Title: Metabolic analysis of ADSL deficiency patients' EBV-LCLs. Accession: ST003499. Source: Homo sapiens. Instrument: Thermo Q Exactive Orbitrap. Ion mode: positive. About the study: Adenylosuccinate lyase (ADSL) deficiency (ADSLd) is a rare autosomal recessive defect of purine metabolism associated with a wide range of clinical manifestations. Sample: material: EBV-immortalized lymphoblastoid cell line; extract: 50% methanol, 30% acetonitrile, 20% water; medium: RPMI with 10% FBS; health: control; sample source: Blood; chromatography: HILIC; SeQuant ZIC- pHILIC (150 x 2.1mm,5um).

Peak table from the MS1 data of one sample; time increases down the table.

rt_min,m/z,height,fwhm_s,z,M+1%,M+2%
2.48,188.958,1.2e5,31,-,-,-
2.48,190.957,1.1e5,26,-,-,-
2.51,438.379,5.3e5,46,1,29,-
2.51,394.353,4.8e5,53,-,-,-
2.51,125.107,4.5e5,16,-,-,-
2.51,273.167,4.2e5,15,-,-,-
2.51,520.509,2.5e5,9,-,-,-
2.51,780.634,1.7e5,21,-,-,-
2.51,190.111,1.2e5,5,-,-,-
2.51,288.253,1.2e5,43,-,-,-
2.51,257.136,1.0e5,9,-,-,-
2.51,701.559,9.0e4,9,-,-,-
2.51,259.152,8.6e4,8,-,-,-
2.51,360.047,8.4e4,13,-,-,-
2.53,102.091,8.7e5,14,-,-,-
2.53,400.244,7.2e5,40,-,-,-
2.53,249.135,4.3e5,34,-,-,-
2.53,271.166,3.1e5,23,-,-,-
2.53,354.285,2.9e5,38,-,-,-
2.53,205.109,2.9e5,16,-,-,-
2.53,193.134,2.8e5,17,-,-,-
2.53,237.911,2.5e5,11,-,-,-
2.53,335.158,2.0e5,20,-,-,-
2.53,364.342,1.8e5,89,-,-,-
2.53,570.458,1.3e5,10,-,-,-
2.53,223.169,1.3e5,11,-,-,-
2.53,461.349,1.2e5,8,-,-,-
2.53,540.447,1.2e5,29,-,-,-
2.53,191.128,1.1e5,34,-,-,-
2.53,453.398,1.0e5,16,-,-,-
2.55,190.098,7.2e5,10,-,-,-
2.55,151.123,5.8e5,251,-,-,-
2.55,256.166,5.4e5,10,-,-,-
2.55,313.176,5.4e5,12,-,-,-
2.55,215.125,5.4e5,14,-,-,-
2.55,270.181,5.2e5,6,-,-,-
2.55,466.330,5.2e5,6,-,-,-
2.55,244.191,5.2e5,7,-,-,-
2.55,226.180,3.9e5,7,-,-,-
2.55,123.092,3.9e5,12,-,-,-
2.55,240.171,3.8e5,9,-,-,-
2.55,208.108,3.1e5,19,-,-,-
2.55,191.082,3.0e5,9,-,-,-
2.55,151.033,2.9e5,9,-,-,-
2.55,295.166,2.7e5,14,-,-,-
2.55,337.177,2.2e5,7,-,-,-
2.55,208.119,2.1e5,9,-,-,-
2.55,262.144,2.0e5,10,-,-,-
2.55,251.176,1.7e5,19,-,-,-
2.55,675.543,1.6e5,7,-,-,-
2.55,147.055,1.6e5,6,-,-,-
2.55,210.170,1.5e5,34,-,-,-
2.55,147.984,1.4e5,77,-,-,-
2.55,330.204,1.4e5,15,-,-,-
2.55,235.154,1.3e5,123,-,-,-
2.55,336.311,1.3e5,50,-,-,-
2.55,338.161,1.3e5,7,-,-,-
2.55,365.207,1.1e5,29,-,-,-
2.57,81.045,9.8e5,145,-,-,-
2.57,306.181,9.6e5,5,-,-,-
2.57,482.324,8.6e5,5,-,-,-
2.57,524.371,8.0e5,5,-,-,-
2.57,522.356,8.0e5,5,-,-,-
2.57,100.076,7.9e5,35,-,-,-
2.57,127.087,7.0e5,7,-,-,-
2.57,82.053,5.7e5,307,-,-,-
2.57,438.298,5.1e5,4,-,-,-
2.57,280.166,4.5e5,5,-,-,-
2.57,252.159,3.8e5,5,-,-,-
2.57,302.305,3.8e5,5,-,-,-
2.57,96.044,3.6e5,5,-,-,-
2.57,198.149,3.5e5,5,-,-,-
2.57,371.327,3.4e5,5,-,-,-
2.57,148.087,3.0e5,12,-,-,-
2.57,272.150,2.6e5,19,-,-,-
2.57,216.159,2.5e5,5,-,-,-
2.57,98.071,2.3e5,10,-,-,-
2.57,227.175,2.1e5,7,-,-,-
2.57,191.093,2.0e5,35,-,-,-
2.57,288.144,1.9e5,9,-,-,-
2.57,212.128,1.9e5,20,-,-,-
2.57,155.118,1.9e5,10,-,-,-
2.57,268.154,1.9e5,7,-,-,-
2.57,182.118,1.8e5,7,-,-,-
2.57,212.165,1.8e5,6,-,-,-
2.57,112.076,1.8e5,10,-,-,-
2.57,140.107,1.7e5,9,-,-,-
2.57,254.139,1.7e5,10,-,-,-
2.57,296.150,1.6e5,7,-,-,-
2.57,272.186,1.5e5,29,-,-,-
2.57,240.123,1.5e5,9,-,-,-
2.57,289.177,1.5e5,5,-,-,-
2.57,251.139,1.3e5,11,-,-,-
2.57,224.128,1.3e5,11,-,-,-
2.57,286.201,1.2e5,43,-,-,-
2.59,231.170,1.1e6,5,-,-,-
2.59,203.139,1.1e6,20,1,8,-
2.59,290.269,1.1e6,5,-,-,-
2.59,210.110,1.1e6,5,-,-,-
2.59,122.097,9.8e5,6,-,-,-
